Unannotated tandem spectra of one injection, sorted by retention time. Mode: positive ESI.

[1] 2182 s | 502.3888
	281.1519 | 8%
	313.1047 | 30%
	369.2286 | 15%
	370.2800 | 40%
	414.9547 | 8%
	425.3243 | 8%
	426.2605 | 100%
	426.8839 | 4%
	439.3066 | 11%
	455.2661 | 7%
	457.2933 | 8%
	484.3520 | 10%
	485.3141 | 28%

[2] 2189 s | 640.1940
	281.0402 | 99%
	297.0653 | 82%
	299.1136 | 45%
	355.1767 | 61%
	371.0909 | 88%
	373.1302 | 17%
	455.3814 | 22%
	535.2010 | 40%
	559.5356 | 17%
	577.4167 | 18%
	582.5441 | 22%
	583.3180 | 58%
	584.3806 | 22%
	593.9743 | 15%
	595.0851 | 100%
	622.1140 | 30%
	622.8170 | 19%
	623.5575 | 18%

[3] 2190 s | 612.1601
	149.0450 | 20%
	221.0842 | 31%
	222.0848 | 7%
	223.0799 | 14%
	239.0950 | 14%
	281.0511 | 17%
	283.0484 | 12%
	285.0096 | 25%
	286.0104 | 11%
	287.0069 | 22%
	299.0619 | 20%
	301.0590 | 12%
	355.0698 | 63%
	356.0708 | 34%
	357.0674 | 100%
	402.9829 | 13%
	417.0331 | 8%
	420.9948 | 10%

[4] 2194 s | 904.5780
	599.5458 | 48%
	605.5516 | 28%
	617.7795 | 17%
	620.3094 | 18%
	644.5480 | 18%
	645.5697 | 35%
	719.6614 | 35%
	816.5219 | 79%
	817.5750 | 89%
	844.7278 | 32%
	846.7643 | 31%
	854.6075 | 22%
	868.6892 | 23%
	872.6779 | 19%
	873.5551 | 25%
	886.7166 | 100%
	887.6736 | 45%
	904.5668 | 96%

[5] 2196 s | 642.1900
	280.9942 | 31%
	282.0793 | 23%
	283.0202 | 26%
	297.0298 | 19%
	298.9511 | 35%
	301.0453 | 19%
	355.1875 | 18%
	357.1285 | 32%
	371.0999 | 20%
	373.1741 | 17%
	375.1092 | 20%
	537.0514 | 23%
	565.3819 | 16%
	579.5303 | 19%
	597.0975 | 100%
	623.5037 | 20%
	624.4343 | 31%
	625.5200 | 16%

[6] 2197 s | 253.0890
	123.0614 | 8%
	168.9961 | 13%
	175.1453 | 4%
	176.9902 | 5%
	193.1063 | 19%
	194.0774 | 6%
	195.0146 | 75%
	195.8596 | 8%
	197.1172 | 16%
	207.1951 | 14%
	209.1878 | 6%
	211.0078 | 100%
	217.2153 | 19%
	235.1278 | 95%
	236.0703 | 5%

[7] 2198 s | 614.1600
	280.9924 | 17%
	281.9930 | 10%
	283.0294 | 19%
	297.0767 | 10%
	298.0739 | 8%
	299.0862 | 21%
	300.3174 | 8%
	301.1678 | 7%
	355.1235 | 8%
	356.1335 | 10%
	357.0493 | 26%
	358.1535 | 10%
	359.1064 | 16%
	371.1871 | 13%
	373.1213 | 29%
	551.4625 | 8%
	596.4882 | 33%
	597.1706 | 100%

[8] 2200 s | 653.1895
	184.0069 | 14%
	195.0326 | 13%
	341.3045 | 20%
	342.3338 | 12%
	391.2880 | 13%
	447.1818 | 38%
	468.4383 | 24%
	483.2140 | 15%
	572.5300 | 15%
	589.6230 | 17%
	592.8920 | 23%
	595.1261 | 38%
	596.4973 | 12%
	597.3473 | 45%
	634.4877 | 25%
	635.5269 | 100%
	636.5438 | 21%
	637.2416 | 25%

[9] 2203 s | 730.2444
	130.8670 | 4%
	184.0732 | 100%
	187.9911 | 4%
	277.2165 | 12%
	355.0705 | 8%
	589.4832 | 21%

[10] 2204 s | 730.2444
	183.9771 | 14%
	207.0495 | 11%
	222.9374 | 15%
	280.9755 | 24%
	297.0083 | 16%
	341.1143 | 8%
	355.0347 | 44%
	371.0555 | 69%
	392.3181 | 7%
	429.0844 | 100%
	445.0992 | 100%
	519.1802 | 20%
	545.4753 | 7%
	589.4764 | 68%
	667.1169 | 55%
	670.5615 | 7%
	712.4021 | 17%
	713.4292 | 8%

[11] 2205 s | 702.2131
	184.0712 | 17%
	233.1598 | 14%
	339.4045 | 21%
	355.1019 | 24%
	364.2776 | 48%
	371.0847 | 47%
	429.1507 | 31%
	445.1570 | 22%
	517.3837 | 17%
	626.6793 | 41%
	639.1777 | 28%
	642.6404 | 19%
	644.5278 | 72%
	657.5950 | 38%
	666.7279 | 13%
	667.3480 | 36%
	684.5862 | 100%
	685.6241 | 72%

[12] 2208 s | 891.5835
	575.7209 | 13%
	606.1891 | 22%
	647.5682 | 16%
	652.3726 | 20%
	706.7021 | 100%
	759.2644 | 15%
	803.6112 | 36%
	804.5778 | 58%
	809.5864 | 22%
	828.5491 | 44%
	831.7012 | 18%
	832.6024 | 29%
	845.2362 | 13%
	847.4739 | 16%
	855.6436 | 17%
	859.6134 | 15%
	873.6063 | 97%
	874.8563 | 37%

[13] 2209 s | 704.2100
	184.0402 | 100%
	371.1857 | 7%
	447.1950 | 9%
	486.3111 | 12%
	519.6226 | 11%
	556.3878 | 10%
	563.4918 | 12%
	567.4049 | 10%
	605.5660 | 8%
	645.6232 | 9%
	646.6669 | 19%
	648.4668 | 22%
	649.2226 | 10%
	659.0061 | 8%
	669.2353 | 19%
	685.8087 | 26%
	686.6225 | 66%
	687.5775 | 10%

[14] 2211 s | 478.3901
	97.0654 | 56%
	100.1123 | 100%
	102.9911 | 30%
	104.1436 | 28%
	113.0597 | 43%
	121.1015 | 28%
	123.1162 | 34%
	135.9355 | 34%
	149.0226 | 48%
	162.9675 | 29%
	184.0718 | 52%
	240.8839 | 27%
	332.0091 | 29%
	381.1878 | 28%

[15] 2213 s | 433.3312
	98.9843 | 100%
	149.0234 | 24%
	208.9528 | 14%
	210.9500 | 16%

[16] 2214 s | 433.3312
	83.0753 | 11%
	99.0894 | 11%
	127.0586 | 64%
	141.0596 | 65%
	148.8825 | 13%
	166.9389 | 12%
	208.9914 | 9%
	275.0829 | 68%
	289.0991 | 58%
	293.0916 | 100%
	307.1433 | 82%
	318.8382 | 11%
	320.8887 | 90%
	322.8880 | 75%
	345.0841 | 9%
	377.1664 | 14%
	415.3141 | 39%
	416.2915 | 12%

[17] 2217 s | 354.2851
	103.0582 | 100%
	175.0138 | 76%
	266.9302 | 10%
	309.0928 | 5%
	336.2624 | 8%
	337.1763 | 36%

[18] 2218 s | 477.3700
	109.1018 | 100%
	123.1166 | 86%
	131.1549 | 79%
	164.0023 | 64%
	228.9138 | 83%
	261.1353 | 88%
	261.7187 | 69%
	383.7962 | 77%
	403.8084 | 78%
	410.9214 | 75%
	454.7358 | 61%
	461.4767 | 78%

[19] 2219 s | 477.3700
	195.1203 | 5%
	347.3023 | 4%
	417.2498 | 5%
	419.4804 | 5%
	431.4546 | 20%
	432.3303 | 100%
	433.3438 | 5%
	459.3527 | 43%
	460.3660 | 14%

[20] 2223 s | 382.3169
	103.0382 | 100%
	175.0658 | 53%
	324.3957 | 4%
	337.0732 | 34%
	346.2990 | 5%
	364.2776 | 35%
	365.2363 | 7%

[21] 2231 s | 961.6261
	461.4721 | 23%
	484.5402 | 18%
	524.4413 | 31%
	616.5365 | 19%
	618.5277 | 22%
	633.1848 | 28%
	641.9891 | 23%
	715.7717 | 28%
	732.5737 | 22%
	756.6296 | 20%
	771.9227 | 20%
	786.5272 | 20%
	821.6713 | 100%
	876.7188 | 20%
	900.0778 | 19%
	903.5996 | 23%
	944.0199 | 35%
	945.0049 | 25%

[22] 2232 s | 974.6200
	324.0753 | 14%
	652.7694 | 12%
	689.2385 | 14%
	784.7092 | 15%
	816.4651 | 32%
	818.6228 | 23%
	834.5795 | 33%
	878.5176 | 17%
	887.4374 | 17%
	900.8877 | 19%
	913.9705 | 16%
	917.3689 | 17%
	918.7025 | 13%
	938.6658 | 23%
	944.4305 | 24%
	956.6041 | 100%
	957.5228 | 22%
	966.0834 | 17%

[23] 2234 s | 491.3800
	392.3748 | 12%
	402.0519 | 8%
	403.0811 | 48%
	403.9697 | 7%
	406.2143 | 7%
	409.1497 | 6%
	415.3976 | 6%
	417.3473 | 13%
	428.1939 | 7%
	431.2018 | 21%
	432.3152 | 15%
	433.3336 | 23%
	445.5404 | 14%
	446.4614 | 22%
	449.7322 | 8%
	473.4594 | 100%
	474.4999 | 20%
	482.8902 | 9%

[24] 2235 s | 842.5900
	184.0360 | 8%
	505.2636 | 6%
	655.7048 | 6%
	656.6757 | 10%
	657.6277 | 90%
	702.4827 | 45%
	742.5615 | 100%
	806.6842 | 4%
	824.6149 | 45%
	825.6987 | 5%

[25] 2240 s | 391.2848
	113.0992 | 31%
	148.9728 | 100%
	166.9921 | 20%
	261.1452 | 22%
	279.1486 | 82%
	373.3983 | 6%

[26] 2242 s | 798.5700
	184.0437 | 13%
	613.6801 | 5%
	657.6274 | 15%
	780.6130 | 100%

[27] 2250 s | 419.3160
	85.1042 | 12%
	113.1251 | 4%
	127.0497 | 54%
	141.0494 | 7%
	148.9594 | 20%
	261.0720 | 14%
	275.0898 | 100%
	289.1138 | 14%
	293.1517 | 23%
	401.2659 | 6%

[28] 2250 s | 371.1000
	116.9682 | 15%
	195.0360 | 100%
	268.9501 | 7%
	285.0099 | 20%
	310.9971 | 9%
	329.0078 | 11%
	353.0441 | 4%
	355.0700 | 23%

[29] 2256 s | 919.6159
	524.3571 | 10%
	589.1925 | 11%
	634.4786 | 23%
	635.3478 | 15%
	657.2861 | 10%
	666.0298 | 12%
	697.5837 | 14%
	734.7639 | 19%
	757.7311 | 19%
	762.3162 | 12%
	783.8429 | 16%
	789.6182 | 14%
	832.5729 | 46%
	845.4924 | 18%
	856.5769 | 10%
	859.6211 | 24%
	887.8016 | 11%
	901.7322 | 100%

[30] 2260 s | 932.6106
	596.5389 | 11%
	613.5692 | 15%
	615.5510 | 10%
	627.6681 | 40%
	770.6445 | 14%
	789.5137 | 22%
	800.5995 | 15%
	844.6541 | 12%
	845.5941 | 33%
	847.6089 | 42%
	870.8444 | 45%
	871.6823 | 17%
	872.9108 | 25%
	873.6975 | 12%
	882.7374 | 12%
	896.6649 | 26%
	914.6769 | 100%
	915.5007 | 9%

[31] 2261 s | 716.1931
	355.1158 | 6%
	357.1050 | 5%
	371.1723 | 6%
	431.0309 | 6%
	505.0793 | 21%
	575.5917 | 6%
	579.1503 | 6%
	637.1304 | 25%
	653.1267 | 100%
	671.5610 | 6%
	698.2714 | 13%
	699.4387 | 6%

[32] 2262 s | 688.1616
	355.0922 | 4%
	357.0724 | 4%
	371.1043 | 5%
	431.0773 | 6%
	433.0850 | 5%
	505.1243 | 21%
	579.1607 | 4%
	637.1780 | 7%
	652.4329 | 7%
	653.1394 | 100%
	670.4681 | 4%
	671.3008 | 8%

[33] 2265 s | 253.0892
	125.1169 | 6%
	137.0135 | 4%
	143.1233 | 4%
	151.1960 | 9%
	155.1001 | 4%
	169.0092 | 9%
	175.0213 | 4%
	177.0937 | 5%
	193.0074 | 15%
	195.0251 | 84%
	197.2246 | 7%
	207.2218 | 8%
	208.1235 | 7%
	210.9456 | 69%
	217.1852 | 12%
	235.1595 | 100%
	236.1189 | 4%

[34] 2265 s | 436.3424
	98.9844 | 41%
	100.1123 | 100%
	110.0412 | 4%
	123.0797 | 7%
	149.0234 | 24%
	167.0354 | 6%
	168.1905 | 4%
	203.1595 | 5%
	324.2323 | 8%
	329.1790 | 5%
	331.9809 | 4%
	387.8536 | 4%
	420.7513 | 4%

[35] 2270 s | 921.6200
	340.8704 | 30%
	501.2866 | 20%
	565.4534 | 24%
	581.3294 | 20%
	609.7926 | 23%
	635.5703 | 23%
	638.9277 | 21%
	655.5502 | 21%
	716.7148 | 27%
	736.7864 | 39%
	789.7853 | 20%
	816.4674 | 39%
	823.7084 | 26%
	824.4011 | 21%
	834.0654 | 38%
	834.8511 | 30%
	840.5659 | 22%
	903.5557 | 100%

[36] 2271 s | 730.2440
	184.0011 | 27%
	206.9274 | 8%
	223.0413 | 11%
	281.0561 | 18%
	296.8841 | 18%
	355.0458 | 28%
	371.0556 | 59%
	392.3621 | 10%
	429.0428 | 100%
	445.1314 | 82%
	519.1161 | 10%
	545.4421 | 24%
	589.5713 | 36%
	653.1823 | 11%
	667.1394 | 86%
	711.9408 | 14%
	712.7247 | 22%
	713.5614 | 9%

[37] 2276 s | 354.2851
	103.0307 | 100%
	175.0638 | 73%
	267.0163 | 6%
	336.3726 | 14%
	337.2057 | 33%

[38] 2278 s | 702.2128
	184.1246 | 47%
	355.1092 | 18%
	364.3314 | 28%
	371.1024 | 18%
	445.2018 | 18%
	502.3910 | 13%
	503.4027 | 16%
	505.9850 | 14%
	517.4144 | 29%
	560.5134 | 22%
	572.4758 | 14%
	639.7087 | 14%
	640.6929 | 12%
	657.4108 | 35%
	666.8660 | 28%
	683.5946 | 17%
	684.5276 | 100%
	685.4871 | 78%

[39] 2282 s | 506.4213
	123.0374 | 4%
	155.0847 | 10%
	425.3359 | 8%
	443.3022 | 17%
	446.1841 | 6%
	461.2781 | 100%
	470.3002 | 4%
	471.3738 | 4%
	488.3469 | 24%
	489.3825 | 14%

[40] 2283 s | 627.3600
	194.9669 | 15%
	269.2769 | 5%
	341.3810 | 100%
	553.4061 | 4%
	564.7284 | 6%
	567.4896 | 5%
	569.4803 | 5%
	609.5520 | 11%
	610.6371 | 6%

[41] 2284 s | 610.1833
	149.0448 | 19%
	221.0842 | 32%
	239.0947 | 14%
	266.9984 | 7%
	281.0511 | 18%
	285.0096 | 32%
	299.0617 | 21%
	344.9765 | 6%
	355.0697 | 100%
	400.9844 | 14%
	415.0364 | 9%
	418.9948 | 7%

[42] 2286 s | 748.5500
	184.0211 | 100%
	364.3476 | 14%
	365.3480 | 5%
	385.3825 | 7%
	496.3775 | 4%
	563.6003 | 6%
	605.5879 | 7%
	607.5856 | 15%
	650.5494 | 6%
	730.5564 | 43%

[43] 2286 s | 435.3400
	98.9842 | 100%
	109.1012 | 5%
	123.1172 | 6%
	149.0231 | 13%
	150.0267 | 8%
	208.9516 | 4%
	210.9497 | 17%
	212.9481 | 4%

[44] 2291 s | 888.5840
	455.3119 | 39%
	456.3350 | 43%
	524.3517 | 14%
	575.5203 | 13%
	627.5897 | 9%
	703.6736 | 100%
	800.4690 | 67%
	801.6095 | 98%
	807.8555 | 10%
	814.6381 | 12%
	825.4921 | 11%
	828.5686 | 20%
	829.6006 | 53%
	843.4729 | 14%
	857.6990 | 19%
	860.5143 | 10%
	870.4492 | 38%
	871.6785 | 28%

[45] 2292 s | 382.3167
	103.0293 | 100%
	175.1131 | 59%
	337.1517 | 23%
	364.2743 | 30%
	365.2628 | 12%

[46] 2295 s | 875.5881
	524.3980 | 11%
	591.6014 | 7%
	623.4719 | 11%
	689.7583 | 15%
	690.7231 | 100%
	734.6675 | 8%
	787.6063 | 18%
	788.5056 | 26%
	789.6058 | 16%
	790.5684 | 12%
	815.5358 | 8%
	816.6996 | 16%
	817.6044 | 8%
	825.6581 | 7%
	830.5565 | 15%
	839.6221 | 10%
	843.6094 | 13%
	857.6561 | 59%

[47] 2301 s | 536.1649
	147.0655 | 7%
	149.0449 | 65%
	167.0555 | 13%
	221.0843 | 13%
	223.0635 | 10%
	225.0428 | 7%
	239.0948 | 6%
	281.0512 | 86%
	299.0619 | 100%
	326.9654 | 8%
	341.0178 | 12%
	344.9762 | 28%
	359.0284 | 16%
	415.0367 | 42%

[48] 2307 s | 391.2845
	113.0706 | 36%
	148.9727 | 100%
	166.9688 | 20%
	261.0437 | 23%
	279.1651 | 100%
	373.4234 | 8%

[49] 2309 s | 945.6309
	219.2515 | 42%
	362.2187 | 50%
	391.2170 | 15%
	440.3083 | 24%
	524.3283 | 45%
	552.4761 | 87%
	592.3687 | 56%
	631.3788 | 14%
	647.3354 | 15%
	770.5922 | 100%
	783.5264 | 20%
	798.5756 | 15%
	826.6606 | 13%
	829.6128 | 19%
	871.6375 | 20%
	885.7623 | 51%
	900.6907 | 30%
	927.6449 | 52%

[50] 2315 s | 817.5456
	176.9917 | 6%
	184.0733 | 100%
	185.0770 | 11%
	195.0022 | 4%
	313.2736 | 7%
	433.2323 | 16%
	461.2026 | 4%
	479.2140 | 4%
	481.2314 | 5%
	487.2203 | 5%
	505.2320 | 17%
	600.5054 | 5%
	632.5680 | 6%

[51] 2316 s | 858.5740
	110.0215 | 4%
	120.9660 | 19%
	184.0733 | 78%
	207.9979 | 100%
	487.2212 | 8%
	651.5333 | 22%
	673.5162 | 39%
	771.4877 | 66%

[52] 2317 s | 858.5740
	184.0447 | 6%
	207.9402 | 9%
	651.6345 | 9%
	673.5714 | 100%
	674.3635 | 5%
	692.6467 | 4%
	706.6313 | 7%
	739.5723 | 5%
	760.6223 | 9%
	771.4951 | 69%
	772.4030 | 6%
	799.5457 | 5%
	808.6342 | 4%
	840.6421 | 22%

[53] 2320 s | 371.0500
	129.0389 | 7%
	147.0462 | 8%
	194.9456 | 21%
	241.1479 | 10%
	259.1103 | 31%
	268.7143 | 8%
	295.0226 | 13%
	311.0322 | 12%
	328.9725 | 100%
	352.9883 | 22%
	355.0423 | 22%

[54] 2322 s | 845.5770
	184.0733 | 100%
	185.0771 | 11%
	217.1584 | 8%
	219.1743 | 70%
	222.0136 | 8%
	260.1626 | 4%
	339.2876 | 4%
	346.1768 | 9%
	506.2422 | 6%
	507.2411 | 5%
	662.4835 | 19%
	786.4846 | 5%

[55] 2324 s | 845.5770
	183.9976 | 8%
	217.1001 | 15%
	219.1018 | 39%
	346.1147 | 24%
	506.3613 | 6%
	507.2892 | 9%
	563.5984 | 6%
	564.3859 | 100%
	576.2025 | 12%
	632.4008 | 85%
	660.6429 | 24%
	688.5468 | 13%
	782.5729 | 9%
	785.5396 | 4%
	786.6053 | 19%
	827.6010 | 30%

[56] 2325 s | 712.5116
	183.9880 | 21%
	331.3392 | 20%
	361.2346 | 39%
	456.1747 | 24%
	531.5220 | 35%
	555.3732 | 23%
	575.6549 | 23%
	576.4724 | 51%
	614.4739 | 54%
	631.5317 | 29%
	649.5400 | 32%
	652.6040 | 23%
	654.6240 | 59%
	666.4380 | 28%
	676.4219 | 21%
	677.4799 | 32%
	694.6650 | 100%
	695.3553 | 37%

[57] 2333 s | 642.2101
	149.0441 | 6%
	221.0822 | 5%
	223.0632 | 14%
	225.0438 | 4%
	237.0790 | 43%
	266.9990 | 5%
	281.0508 | 18%
	285.0098 | 25%
	299.0618 | 23%
	341.0182 | 13%
	355.0699 | 100%
	359.0290 | 20%
	429.0866 | 4%

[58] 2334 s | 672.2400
	223.0108 | 12%
	224.0265 | 5%
	225.0499 | 6%
	355.0793 | 30%
	356.0310 | 27%
	357.0490 | 57%
	371.1005 | 27%
	372.0947 | 20%
	373.0839 | 47%
	445.1656 | 9%
	446.1481 | 8%
	447.1436 | 36%
	579.2299 | 8%
	594.3296 | 13%
	595.1500 | 100%
	609.2928 | 23%

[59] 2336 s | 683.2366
	409.4265 | 42%
	410.2740 | 28%
	498.3748 | 33%
	559.5520 | 39%
	566.6819 | 21%
	578.5583 | 33%
	584.3651 | 23%
	593.4595 | 25%
	619.4387 | 29%
	620.5953 | 25%
	623.2466 | 26%
	624.5005 | 66%
	625.5679 | 36%
	637.4011 | 52%
	638.3632 | 100%
	664.9763 | 59%
	665.6452 | 80%
	666.5378 | 39%

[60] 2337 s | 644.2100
	149.0443 | 13%
	223.0630 | 13%
	237.0792 | 53%
	238.0807 | 14%
	239.0758 | 23%
	281.0526 | 12%
	283.0484 | 12%
	285.0098 | 26%
	286.0086 | 10%
	287.0071 | 21%
	299.0618 | 16%
	301.0588 | 12%
	343.0180 | 9%
	355.0698 | 55%
	356.0709 | 47%
	357.0682 | 100%
	359.0294 | 12%
	361.0269 | 15%

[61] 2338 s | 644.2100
	222.9799 | 8%
	224.9881 | 5%
	355.0323 | 10%
	356.0254 | 8%
	357.0303 | 18%
	371.0577 | 17%
	372.0678 | 10%
	373.0597 | 28%
	445.1054 | 6%
	446.0984 | 5%
	447.1122 | 19%
	579.1112 | 5%
	595.0455 | 100%
	609.1833 | 16%

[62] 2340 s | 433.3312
	127.0747 | 61%
	141.0592 | 66%
	148.9689 | 8%
	275.0694 | 92%
	289.0966 | 100%
	293.1607 | 22%
	307.1568 | 23%
	320.9827 | 5%

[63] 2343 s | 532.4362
	138.8307 | 6%
	168.8904 | 5%
	227.1976 | 5%
	339.1862 | 4%
	402.2134 | 4%
	431.3242 | 19%
	433.2762 | 100%
	444.9398 | 9%
	451.3070 | 7%
	469.3021 | 24%
	472.3900 | 12%
	474.4119 | 12%
	487.2489 | 91%
	496.5910 | 6%
	497.4818 | 12%
	514.3827 | 35%
	515.3967 | 76%

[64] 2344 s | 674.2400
	225.0432 | 12%
	355.1078 | 9%
	356.0762 | 13%
	357.0670 | 53%
	358.0743 | 23%
	359.0378 | 29%
	371.1119 | 9%
	372.1336 | 12%
	373.1142 | 40%
	374.0886 | 21%
	375.1145 | 27%
	447.2258 | 16%
	448.2358 | 12%
	449.2012 | 21%
	596.5613 | 27%
	597.1815 | 100%
	611.2255 | 19%
	657.5264 | 10%

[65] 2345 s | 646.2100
	225.0217 | 7%
	355.0935 | 5%
	356.0972 | 5%
	357.0536 | 16%
	358.1302 | 7%
	359.0560 | 11%
	371.1730 | 5%
	372.1761 | 7%
	373.1014 | 24%
	374.0645 | 16%
	375.0517 | 13%
	447.1026 | 11%
	448.0825 | 7%
	449.0731 | 12%
	581.1841 | 6%
	595.3049 | 5%
	597.0583 | 100%
	611.2675 | 12%

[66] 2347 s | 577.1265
	221.0300 | 56%
	239.1922 | 13%
	265.2584 | 24%
	280.9938 | 30%
	321.3421 | 13%
	325.3823 | 8%
	355.0970 | 66%
	414.8930 | 28%
	446.2829 | 10%
	485.2599 | 10%
	489.0029 | 34%
	517.4833 | 14%
	519.3435 | 9%
	541.6081 | 15%
	558.5361 | 27%
	559.5116 | 100%
	560.4755 | 23%
	568.8545 | 8%

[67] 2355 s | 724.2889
	335.3279 | 37%
	339.3410 | 14%
	359.2161 | 9%
	360.2764 | 14%
	361.3057 | 13%
	364.2609 | 70%
	365.2842 | 34%
	366.3490 | 17%
	386.2376 | 83%
	390.2747 | 100%
	539.5233 | 6%
	583.5411 | 44%
	665.4547 | 11%
	666.4703 | 7%
	679.4583 | 15%
	705.6827 | 18%
	706.5870 | 66%
	707.5664 | 6%

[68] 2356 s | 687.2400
	342.0360 | 12%
	343.0602 | 12%
	355.1589 | 16%
	356.1007 | 26%
	357.1219 | 28%
	358.1671 | 15%
	429.2303 | 15%
	430.1143 | 56%
	431.1971 | 75%
	432.0697 | 100%
	557.5505 | 12%
	589.5829 | 22%
	611.5093 | 12%
	627.5013 | 22%
	629.2772 | 17%
	631.3755 | 12%
	668.8184 | 30%
	669.6042 | 53%

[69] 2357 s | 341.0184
	123.1072 | 18%
	151.1497 | 23%
	153.1687 | 19%
	193.1268 | 17%
	203.1606 | 14%
	239.1263 | 14%
	266.1845 | 17%
	267.1096 | 46%
	281.2414 | 78%
	285.1797 | 44%
	295.3494 | 34%
	296.2329 | 33%
	299.3134 | 39%
	305.3502 | 24%
	306.2591 | 21%
	323.3001 | 100%
	324.9177 | 95%
	326.0314 | 88%

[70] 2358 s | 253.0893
	125.1663 | 6%
	169.0830 | 5%
	175.1043 | 5%
	177.0454 | 4%
	193.1418 | 28%
	195.0060 | 91%
	195.8703 | 6%
	197.1488 | 10%
	207.1322 | 6%
	211.0067 | 98%
	217.2041 | 21%
	235.1755 | 100%

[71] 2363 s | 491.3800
	403.0320 | 8%
	417.1495 | 5%
	431.2915 | 6%
	445.2853 | 17%
	446.2833 | 100%
	455.2293 | 5%
	473.3806 | 26%
	474.2286 | 9%

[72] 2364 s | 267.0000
	123.1020 | 9%
	137.1459 | 7%
	151.0648 | 5%
	155.0121 | 7%
	169.0791 | 21%
	189.1801 | 5%
	192.9774 | 7%
	203.1259 | 9%
	207.1946 | 12%
	209.1133 | 7%
	211.0614 | 25%
	221.1796 | 9%
	225.1867 | 12%
	231.1679 | 20%
	235.0691 | 7%
	239.1603 | 9%
	248.2106 | 6%
	249.1533 | 100%

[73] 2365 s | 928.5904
	286.9903 | 100%
	287.9934 | 14%

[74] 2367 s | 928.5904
	286.9701 | 26%
	288.0179 | 4%
	623.5562 | 100%
	883.7219 | 5%

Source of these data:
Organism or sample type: Mus musculus
Acquired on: LTQ Orbitrap Velos
Sample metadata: time: 1 days; method: lipidomics LC-MS/MS positive mode, LTQ Orbitrap Velos; material: lung
Title: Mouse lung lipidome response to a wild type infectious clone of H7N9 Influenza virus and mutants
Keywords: omics, lipidomics, H7N9
